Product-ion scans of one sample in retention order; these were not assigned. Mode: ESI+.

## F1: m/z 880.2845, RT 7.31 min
315.0494:46 333.0577:100 361.0562:80 362.0369:21 363.0361:21 575.1529:21 576.1570:35 611.1765:24 621.1561:34 640.1609:26

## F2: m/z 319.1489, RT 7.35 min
103.0460:13 120.0786:9 121.0754:25 130.0643:11 261.1231:23 301.1029:19 302.0933:15 303.1184:10 317.1013:10 319.1492:100

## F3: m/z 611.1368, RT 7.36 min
261.1161:100 280.0833:70 293.0805:77 300.1388:79 310.1108:93 312.1148:86 349.1449:97 350.1151:93 353.1516:98 609.2651:72

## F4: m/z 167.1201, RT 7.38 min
93.0507:47 94.0613:31 108.0737:36 115.0550:65 117.0508:29 121.0780:100 122.0762:33 135.0863:32 137.1155:71 149.1065:59

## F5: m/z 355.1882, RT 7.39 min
121.0672:11 266.1150:12 306.1412:12 307.1684:20 309.1842:100 310.1775:15 319.1638:59 320.1552:23 337.1707:36 338.1299:11

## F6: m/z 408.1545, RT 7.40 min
108.0405:12 285.0966:13 291.1146:40 299.1125:17 373.1205:100 374.1317:19 375.1170:11 390.1458:55 391.1248:33 408.1576:47

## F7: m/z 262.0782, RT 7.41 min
91.0490:4 98.0437:5 102.0462:3 103.0515:57 104.0547:7 105.0718:3 114.0541:11 120.0794:100 121.0788:6 170.0702:2

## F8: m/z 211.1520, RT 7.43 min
97.0409:15 98.0525:52 109.0831:18 110.0596:17 114.0898:100 125.0694:19 127.0799:19 138.1265:46 154.0735:34 211.1483:21

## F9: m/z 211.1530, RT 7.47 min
97.0683:23 98.0542:61 109.0814:14 110.0594:13 114.0904:100 125.0728:12 138.1252:23 153.0633:16 154.0753:30 183.1469:13

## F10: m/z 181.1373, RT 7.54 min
89.0492:12 91.0561:11 97.9966:16 100.1138:12 109.0628:13 115.0548:100 118.0833:16 120.0466:15 136.1488:14 141.0550:13

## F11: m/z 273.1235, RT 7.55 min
95.0434:9 103.0527:27 104.0438:10 105.0397:13 113.0459:8 126.0917:8 129.0612:10 130.0601:39 158.0817:12 273.1210:100

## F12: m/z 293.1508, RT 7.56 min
91.0552:8 107.0600:9 109.0682:9 120.0770:9 130.0629:8 133.0797:11 158.0949:8 275.1421:10 291.1242:21 293.1471:100

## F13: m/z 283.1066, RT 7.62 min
96.0668:21 113.0635:22 121.0715:35 125.0242:21 130.0621:100 131.0856:21 158.0548:24 247.1076:25 267.1162:54 281.1068:27

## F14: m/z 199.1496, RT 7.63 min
91.0472:11 98.0629:9 100.0743:28 102.0331:7 109.0527:16 112.0704:11 126.1262:100 127.1319:10 135.9409:7 154.1309:12

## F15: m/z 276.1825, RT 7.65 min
91.0501:28 103.0462:11 106.0815:38 107.0488:100 108.0494:30 113.0430:10 114.0409:19 115.0501:12 136.0735:30 258.1716:17

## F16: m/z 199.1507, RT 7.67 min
91.0516:8 100.0741:25 109.0620:6 112.0730:8 114.0331:6 126.1263:100 127.1333:13 130.0632:4 154.1235:10 171.1321:6

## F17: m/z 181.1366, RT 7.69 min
94.0609:14 103.0574:13 107.9986:18 109.0074:100 115.0549:49 121.0609:13 133.0802:13 135.0786:15 136.0370:15 165.0111:14

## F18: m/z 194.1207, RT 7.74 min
91.0531:17 93.0630:16 102.0502:11 103.0520:91 104.0426:16 106.0624:8 107.0603:11 121.0666:100 122.0820:13 135.0846:9

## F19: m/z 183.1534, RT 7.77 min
91.0340:44 100.1194:30 109.0235:27 113.0527:23 115.0507:27 125.0177:51 130.1043:41 136.0209:30 138.1247:100 181.0857:29

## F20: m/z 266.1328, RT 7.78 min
98.0587:5 117.0610:4 119.0342:4 130.0679:8 136.0599:12 137.0467:4 154.0638:17 155.0570:5 181.0809:6 266.1298:100

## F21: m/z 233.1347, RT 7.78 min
92.0519:33 94.0574:61 103.0535:61 106.0610:100 107.0593:29 117.0464:45 118.0628:37 119.0452:34 120.0733:61 146.0609:38

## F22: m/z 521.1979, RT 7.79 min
267.0771:29 309.1302:21 311.0736:55 329.0826:100 330.0825:26 352.0988:37 475.1985:22 493.2093:81 494.2061:42 516.2235:24

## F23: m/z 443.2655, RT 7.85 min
98.0546:46 100.0391:54 101.0186:59 121.0568:50 144.0448:47 233.1190:100 274.1520:88 287.1322:48 298.1132:46 441.1687:60

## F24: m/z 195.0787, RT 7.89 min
110.0903:15 114.0535:18 115.0494:100 123.0408:18 123.0962:14 125.0676:34 130.0637:20 140.0528:27 154.0611:48 182.0925:18

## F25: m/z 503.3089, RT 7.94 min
133.0876:100 264.1057:38 265.0817:49 293.1041:73 295.0258:90 295.1077:41 300.1297:40 333.1213:94 486.1963:40 501.1816:88

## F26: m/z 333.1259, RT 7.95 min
125.0666:3 130.0649:38 131.0717:3 146.0601:5 154.0728:3 158.0620:16 181.0842:3 315.1159:4 316.1324:2 333.1248:100

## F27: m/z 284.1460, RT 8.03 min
93.0705:17 98.0558:14 108.0361:17 121.0318:13 130.0642:31 140.0430:42 267.1109:100 268.1094:16 269.1068:15 282.0458:16

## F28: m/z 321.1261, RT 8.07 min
118.0623:11 120.0423:19 130.0636:66 148.0384:19 275.1131:35 276.1182:12 303.1053:16 304.1230:12 319.1531:13 321.1234:100

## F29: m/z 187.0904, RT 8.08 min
105.0367:27 115.0564:100 116.0462:70 117.0592:28 118.0570:29 118.9335:16 119.0425:18 130.0856:22 131.0634:34 144.0919:17

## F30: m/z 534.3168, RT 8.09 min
103.0357:44 109.0566:10 133.0857:16 335.1566:9 338.0938:13 364.1206:9 367.1888:9 517.2824:100 518.2930:18 532.1662:19

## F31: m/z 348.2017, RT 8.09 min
119.0786:7 121.0925:9 272.0869:7 304.1195:6 316.1835:15 328.1781:6 329.1625:7 331.1501:6 346.1932:16 348.2011:100

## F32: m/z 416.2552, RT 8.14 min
97.0605:40 259.1024:45 276.0742:44 283.1235:57 287.0856:40 297.1262:55 298.1402:42 335.1404:40 371.2393:100 399.1970:96

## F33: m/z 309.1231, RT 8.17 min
103.0492:16 123.0640:17 130.0622:100 131.0723:15 266.0517:19 276.0772:17 291.1217:30 292.1185:25 293.0748:88 307.1360:23

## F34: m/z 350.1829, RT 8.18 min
136.0673:39 267.0855:53 290.1013:53 311.0646:51 315.0862:35 320.1380:33 329.0988:34 332.1297:54 333.1744:33 348.1988:100

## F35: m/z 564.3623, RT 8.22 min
133.0884:7 309.1888:6 327.2039:5 353.2241:5 356.0646:5 503.3023:7 547.3318:100 548.3337:22 549.3296:6 564.3581:27

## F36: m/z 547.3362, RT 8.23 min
331.1188:25 335.1117:100 336.1175:29 337.1840:53 339.0421:39 344.1910:77 355.7037:29 376.2034:64 531.1705:38 545.1841:36

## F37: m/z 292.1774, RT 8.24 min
119.0325:6 136.0565:26 137.0491:6 265.1389:5 272.1921:4 273.1114:4 276.0915:5 277.1164:4 290.1526:4 292.1745:100

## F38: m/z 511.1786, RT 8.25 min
283.1049:38 302.0844:47 303.0542:83 305.1665:39 319.0475:100 319.9942:39 321.0538:43 329.1059:37 415.1234:45 509.2621:61

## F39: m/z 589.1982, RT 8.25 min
292.1716:40 336.1043:37 346.0941:49 377.1469:37 379.0621:43 380.1161:45 381.1552:37 493.2096:100 586.2858:73 587.2817:68

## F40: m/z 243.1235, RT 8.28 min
91.0504:100 100.0312:25 103.0596:41 114.0487:37 115.0456:37 118.0778:51 120.0794:23 121.0719:27 130.0609:33 132.0606:27

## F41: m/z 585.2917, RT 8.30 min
122.0640:7 288.1401:7 336.0583:9 361.1469:7 379.1069:8 493.2021:10 552.2062:7 569.2509:7 583.1829:7 585.2837:100

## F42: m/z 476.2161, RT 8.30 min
265.1169:16 267.1115:47 268.1102:11 298.1617:7 326.1576:16 344.1696:100 345.1757:16 358.1068:7 474.1759:6 476.2172:16

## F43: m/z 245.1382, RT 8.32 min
91.0486:6 98.0552:16 103.0525:65 104.0577:7 105.0676:7 112.0266:6 120.0798:100 121.0812:12 137.0726:5 154.0729:16

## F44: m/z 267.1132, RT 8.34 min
98.0555:48 115.0534:40 121.0483:56 123.0795:40 124.0383:100 129.0586:47 131.0574:72 136.0796:72 149.0480:40 265.1309:71

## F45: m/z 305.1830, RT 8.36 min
103.0514:82 105.0673:60 106.0293:42 123.0572:100 154.0743:51 245.1212:31 260.1078:29 286.1080:36 287.1192:41 303.1339:34

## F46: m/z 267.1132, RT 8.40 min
95.0701:27 98.0518:23 100.0721:21 103.0521:37 108.0370:25 110.0675:26 115.0788:22 136.0675:43 265.1143:55 267.1147:100

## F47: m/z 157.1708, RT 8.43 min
90.0088:44 101.0346:16 101.0991:100 114.0486:28 116.1100:31 129.0477:25

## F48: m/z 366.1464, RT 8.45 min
103.0546:10 108.0509:8 136.0593:40 320.1399:13 331.0871:9 347.1768:9 348.1447:34 349.1363:22 353.1889:8 364.1961:100

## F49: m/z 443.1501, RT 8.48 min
97.0248:29 105.0673:11 120.0788:17 136.0606:51 296.0873:36 314.0933:100 326.0837:18 338.1029:12 426.1418:18 441.1807:23

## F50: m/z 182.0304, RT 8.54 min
95.0583:26 97.0207:36 97.9915:24 99.0072:26 111.9835:24 115.0348:27 121.0780:32 122.0631:26 136.0207:100 164.0119:35

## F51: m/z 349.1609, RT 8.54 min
274.0619:60 316.1386:51 319.0895:51 321.1299:46 329.1871:51 331.1270:70 332.1215:68 333.1764:59 336.1133:54 347.1223:100

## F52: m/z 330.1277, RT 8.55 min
106.0397:8 115.0579:9 130.0674:10 284.1121:7 294.0905:11 312.1111:100 313.1227:27 314.1282:18 328.1653:14 330.1248:75

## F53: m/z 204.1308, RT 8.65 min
86.0927:63 92.0519:42 94.0235:41 104.0419:40 106.0800:49 114.0414:40 117.0477:63 130.0610:100 137.0482:42 161.0747:40

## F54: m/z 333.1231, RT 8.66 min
109.0620:15 119.0344:11 121.0470:7 130.0628:15 136.0601:100 137.0444:5 148.0619:23 158.0549:6 165.0551:9 333.1280:48

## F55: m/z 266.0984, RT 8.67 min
91.0505:5 107.0631:4 115.0513:7 118.0582:9 132.0665:5 140.0462:5 149.0236:3 156.0627:3 169.0847:3 266.1011:100

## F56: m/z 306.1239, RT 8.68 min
89.0561:26 96.0445:25 123.0750:25 126.0795:29 149.1083:30 159.0848:25 246.0794:28 258.1272:26 290.1362:55 304.1444:100

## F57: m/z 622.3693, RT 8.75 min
103.0363:29 130.0641:22 284.1505:19 311.1427:27 317.0651:27 336.1698:39 350.1450:19 605.3432:78 606.3275:32 622.3752:100

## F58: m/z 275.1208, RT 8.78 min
105.0419:2 107.0488:22 108.0613:3 130.0556:2 154.0810:2 181.0783:2 256.1133:2 273.1065:2 273.1829:2 275.1179:100

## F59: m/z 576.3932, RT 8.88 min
121.0653:6 287.1454:6 299.1220:6 306.1307:11 333.1134:23 350.1535:6 558.3523:6 574.2250:7 574.3616:14 576.3867:100

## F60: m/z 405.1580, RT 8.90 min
130.0637:77 264.0982:40 297.0983:44 305.0730:32 328.1387:36 331.1795:32 354.2063:37 387.1385:100 388.1838:38 403.1804:44

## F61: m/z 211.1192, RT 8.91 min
115.0536:57 128.0556:11 129.0557:10 130.0643:10 140.0504:14 141.0578:8 154.0658:100 155.0718:32 181.0793:24 182.0850:23

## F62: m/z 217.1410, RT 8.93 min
103.0505:100 104.0543:29 105.0674:77 115.0499:38 117.0598:24 118.0651:15 120.0750:22 130.0687:15 131.0553:18 147.0599:17

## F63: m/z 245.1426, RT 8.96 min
91.0499:4 98.0556:29 103.0525:47 104.0556:5 105.0678:4 120.0801:100 121.0823:11 125.0689:5 153.0659:6 154.0745:15

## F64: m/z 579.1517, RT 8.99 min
271.0588:99 278.1031:38 298.1331:48 334.1166:100 335.0283:39 335.1159:48 337.1069:38 347.0953:46 576.3935:46 577.3983:73

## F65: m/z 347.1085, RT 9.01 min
105.0317:1 136.0650:3 139.0824:1 299.1353:1 317.0663:1 328.1456:1 329.0975:3 330.1861:3 345.1364:1 347.1074:100

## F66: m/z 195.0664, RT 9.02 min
95.0600:21 99.0972:18 100.0701:19 106.9936:100 115.0602:34 120.0375:21 121.0803:50 122.0868:25 127.0913:22 147.0885:23

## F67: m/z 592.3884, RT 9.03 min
98.0971:2 130.0632:3 310.0741:2 325.1086:2 347.1233:5 350.1404:18 351.1436:3 590.2180:2 590.3637:3 592.3807:100

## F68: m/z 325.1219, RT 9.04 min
106.9968:58 108.9984:5 118.0314:12 124.0285:6 147.0605:6 284.1436:4 307.1141:100 308.1218:14 309.1151:10 325.1215:10

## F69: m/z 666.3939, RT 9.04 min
347.1093:100 348.1068:12 349.1062:15 350.1327:26 377.1417:15 403.1403:12 421.1203:13 649.3399:15 650.3459:15 666.3913:45

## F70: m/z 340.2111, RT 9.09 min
110.0863:30 130.0618:30 133.0886:50 173.0676:31 277.1296:37 278.1192:31 290.1246:30 307.1276:35 311.1402:33 338.1596:100

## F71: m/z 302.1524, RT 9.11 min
103.0561:14 114.0442:10 117.0550:8 118.0611:7 120.0744:10 130.0649:33 132.0445:25 157.0837:9 284.1410:100 285.1408:41

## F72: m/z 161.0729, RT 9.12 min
103.0272:9 104.0506:67 105.0458:9 106.0608:100 116.0463:14 117.0582:8 118.0457:10 131.0574:18 133.0846:17 134.0675:10

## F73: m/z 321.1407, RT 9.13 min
103.0565:9 261.1179:7 263.1177:72 264.1183:13 278.1417:14 289.1296:9 291.1115:100 292.1190:15 303.1353:12 306.1300:10

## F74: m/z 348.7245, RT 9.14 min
120.0457:42 136.0581:80 301.1514:51 314.1915:97 318.1372:53 329.1452:40 330.1760:79 332.2022:64 333.1497:86 347.1245:100

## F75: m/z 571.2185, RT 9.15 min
111.0688:36 271.1029:34 291.1199:43 292.1709:43 302.1429:52 525.1964:39 553.2089:100 554.1965:43 556.1736:50 569.2610:53

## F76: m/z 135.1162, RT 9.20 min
91.0536:100 95.7689:7 105.4067:23

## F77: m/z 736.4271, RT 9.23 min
280.0688:6 335.1380:6 337.0579:6 377.3214:5 449.2128:7 481.2084:5 717.2477:5 734.2503:11 734.4412:7 736.4254:100

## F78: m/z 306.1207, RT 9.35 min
104.0549:42 107.0538:49 125.0791:47 270.1270:87 278.0830:100 287.1165:59 288.1929:84 289.0110:52 291.1474:53 304.0962:60

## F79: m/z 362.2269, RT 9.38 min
93.0599:46 261.1277:88 273.1434:36 301.1705:51 303.1293:39 317.1595:100 344.1123:49 345.1434:94 346.1686:59 360.1872:66

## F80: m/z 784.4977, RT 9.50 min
347.1057:2 353.2078:2 397.2400:3 459.2667:2 512.1607:2 723.4200:2 767.4644:34 768.4612:22 769.4722:6 784.4897:100

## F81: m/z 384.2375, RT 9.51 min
121.0704:76 133.0857:63 259.1371:50 266.1115:52 309.1326:69 365.1626:100 366.1087:65 366.2281:53 367.2088:71 382.2056:93

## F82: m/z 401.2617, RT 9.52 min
89.0553:23 105.0350:22 133.0860:99 272.1454:100 283.1765:22 309.1885:27 323.1077:18 335.1244:15 353.2086:24 371.2214:24

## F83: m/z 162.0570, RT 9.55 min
89.0379:30 91.0474:68 91.9418:5 103.0515:13 116.0557:87 118.0733:65 119.0640:100 120.0583:28 155.9598:23

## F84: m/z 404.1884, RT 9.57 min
105.0662:20 108.0744:17 272.1491:100 280.1718:14 281.1052:14 350.1158:11 386.2475:12 387.2414:11 402.2144:13 404.1853:53

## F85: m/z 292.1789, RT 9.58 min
94.0562:2 96.0426:3 103.0564:2 119.0386:9 133.0890:2 136.0635:15 258.0748:2 274.1227:3 290.2370:2 292.1751:100

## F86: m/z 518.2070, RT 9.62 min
91.0533:41 112.0408:40 136.0650:44 289.1400:51 292.1714:98 316.0945:46 373.0878:39 502.1843:44 516.1799:82 518.2146:100

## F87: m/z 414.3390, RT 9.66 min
98.0932:11 115.0525:2 295.1107:3 334.1200:3 372.1318:2 382.1360:3 384.1345:3 396.1587:3 412.2943:5 414.3339:100

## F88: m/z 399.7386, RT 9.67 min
91.0459:70 95.0072:70 103.0478:100 145.0736:71 270.1264:58 354.1298:75 356.1588:66 381.1525:65 382.1219:75 398.1748:68

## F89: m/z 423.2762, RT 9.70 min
133.0896:100 134.0848:27 265.1619:25 290.0997:18 309.1824:47 327.1952:42 328.2080:20 373.1537:17 381.1756:17 404.2406:20

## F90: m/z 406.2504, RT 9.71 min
118.0784:50 124.0821:51 133.0750:84 276.1860:100 315.1013:55 345.1827:65 359.2016:78 376.1370:93 389.1886:53 404.2239:75

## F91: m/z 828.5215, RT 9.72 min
133.0814:8 398.2292:6 447.1909:5 462.2066:5 688.6940:4 811.4860:16 811.6606:5 812.4875:26 813.4788:10 828.5214:100

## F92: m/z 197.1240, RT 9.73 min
91.0530:50 98.0599:39 103.0558:39 105.0713:59 107.0788:100 110.0561:37 127.0818:35 129.0497:34 133.0939:41 178.0448:35

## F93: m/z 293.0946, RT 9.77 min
119.0400:4 121.0700:3 136.0614:14 248.1153:3 274.0736:4 274.1783:2 275.0771:11 276.1018:2 291.2270:3 293.0939:100

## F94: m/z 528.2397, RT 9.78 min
130.0642:100 131.0689:8 132.0780:3 172.0860:12 216.0752:2 243.0902:12 244.0833:3 284.1341:2 286.1560:97 287.1570:18

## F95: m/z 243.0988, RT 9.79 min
91.0505:8 102.0434:8 103.0519:100 104.0513:30 116.0479:37 117.0548:10 118.0639:31 128.0478:7 130.0617:19 145.0765:11

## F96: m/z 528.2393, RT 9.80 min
130.0643:100 131.0684:12 145.0768:2 172.0895:9 216.0822:4 243.0897:13 244.0876:3 284.1357:4 286.1547:99 287.1541:20

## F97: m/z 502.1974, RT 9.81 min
106.0682:8 122.0620:8 130.0563:23 145.0745:20 172.0975:45 198.0788:10 200.0825:16 243.0868:100 244.0870:27 500.2065:12

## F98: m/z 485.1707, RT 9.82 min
103.0571:18 118.0642:27 130.0634:29 131.0718:13 145.0754:39 172.0884:100 173.0883:16 216.0793:18 243.0903:77 244.0815:12

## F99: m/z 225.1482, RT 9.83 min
115.0544:98 128.0580:27 140.0491:19 141.0572:15 145.0579:16 146.0581:20 154.0654:100 155.0717:57 181.0812:29 182.0836:41

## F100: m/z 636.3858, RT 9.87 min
107.0696:53 136.0566:57 273.0963:66 290.1516:51 293.1836:52 349.0998:65 397.0947:59 619.3407:100 620.3575:65 634.2812:87

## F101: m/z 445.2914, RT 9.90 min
105.0642:39 133.0884:100 134.0843:25 283.1763:23 309.1789:30 327.2000:30 353.2159:19 415.2432:19 428.1798:20 443.3269:26

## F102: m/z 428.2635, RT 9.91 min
91.0526:68 103.0321:60 271.0789:68 306.1147:46 328.1428:55 351.0786:64 392.1586:100 394.1101:50 397.1843:51 410.1305:81

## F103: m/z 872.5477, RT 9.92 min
328.0892:51 435.1577:55 496.1375:52 559.5397:53 576.4005:100 592.3823:70 633.1891:83 729.0721:55 833.7625:59 857.5700:91

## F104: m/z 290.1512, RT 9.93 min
91.0506:30 99.0882:37 100.0876:15 117.0561:17 118.0642:100 120.0410:25 127.0913:26 132.0513:14 136.0638:29 146.0650:14

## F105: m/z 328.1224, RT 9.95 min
120.0385:7 121.0694:6 130.0683:16 133.0535:7 220.8916:6 268.0954:100 269.0997:33 309.1120:7 310.1239:8 326.1456:14

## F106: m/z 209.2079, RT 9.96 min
98.0562:18 107.0499:8 115.0597:17 123.1149:7 124.0574:7 127.1243:100 128.1261:13 151.0858:7 158.8214:8 183.1734:8

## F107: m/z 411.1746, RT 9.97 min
98.0922:9 301.1738:4 332.0800:4 381.1348:10 382.1296:6 391.2110:4 392.1450:4 395.1369:5 409.1816:10 411.1741:100

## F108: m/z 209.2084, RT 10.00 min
100.1076:10 114.0889:2 115.0548:9 127.1227:100 128.1243:12 169.0768:2

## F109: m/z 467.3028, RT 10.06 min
113.0670:30 133.0846:100 283.1779:35 309.1875:51 353.2103:67 371.2208:30 398.2390:36 442.2685:30 452.2422:33 465.2109:74

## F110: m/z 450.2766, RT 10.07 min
110.0612:36 120.0784:34 133.0855:88 298.1102:48 301.1216:35 316.1378:41 317.1733:35 392.1658:52 432.1607:37 448.2354:100

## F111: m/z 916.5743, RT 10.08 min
314.1137:87 322.0692:94 355.0568:67 374.2483:80 456.0537:75 520.1343:75 553.2241:70 559.2091:100 605.1656:70 803.2091:78

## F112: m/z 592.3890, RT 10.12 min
98.0922:3 120.0768:3 332.1431:2 345.1046:1 347.0634:1 350.1478:4 430.3304:2 589.1946:1 590.3957:10 592.3817:100

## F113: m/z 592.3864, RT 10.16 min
98.0880:4 319.0823:3 347.0600:6 350.1484:2 376.1964:2 412.3388:2 545.3438:3 590.2530:3 590.4019:26 592.3810:100

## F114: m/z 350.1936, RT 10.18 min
103.0522:17 107.0398:14 109.0456:15 110.0312:14 304.1512:17 315.1233:13 332.1355:27 334.1425:17 335.0468:13 348.2032:100

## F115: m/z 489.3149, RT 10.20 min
95.0547:29 133.0843:100 316.0893:31 327.2017:41 338.1648:32 371.2186:30 397.2326:36 470.1512:35 470.2836:32 487.2152:60

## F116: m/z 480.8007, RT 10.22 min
127.1252:61 131.0733:40 133.0877:81 327.2115:81 397.1247:52 415.2668:45 461.2135:48 465.1496:42 478.2812:41 479.2151:100

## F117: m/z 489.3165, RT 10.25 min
89.0624:47 121.0257:58 133.0885:100 177.1074:39 277.0960:33 309.1871:34 327.2136:51 441.2796:37 471.1696:39 487.2514:62

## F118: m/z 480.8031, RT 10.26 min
119.0419:17 133.0823:100 262.1041:18 263.1069:16 271.0705:17 280.0965:25 310.1100:18 316.1214:25 478.2567:39 479.2476:31

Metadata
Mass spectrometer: micrOTOF-Q II
Preparation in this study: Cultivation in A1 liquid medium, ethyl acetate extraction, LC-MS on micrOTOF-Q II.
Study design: Marine bacteria isolated from Brazilian waters were grown in A1 liquid medium and extracted with ethyl acetate. The design compares different isolates against a medium-only control.
Sample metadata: run type: medium control; extract: ethyl acetate; material: bacterial culture extract; method: micrOTOF-Q II; medium: A1 liquid medium
Study: Marine Bacteria from Sao / Brazil
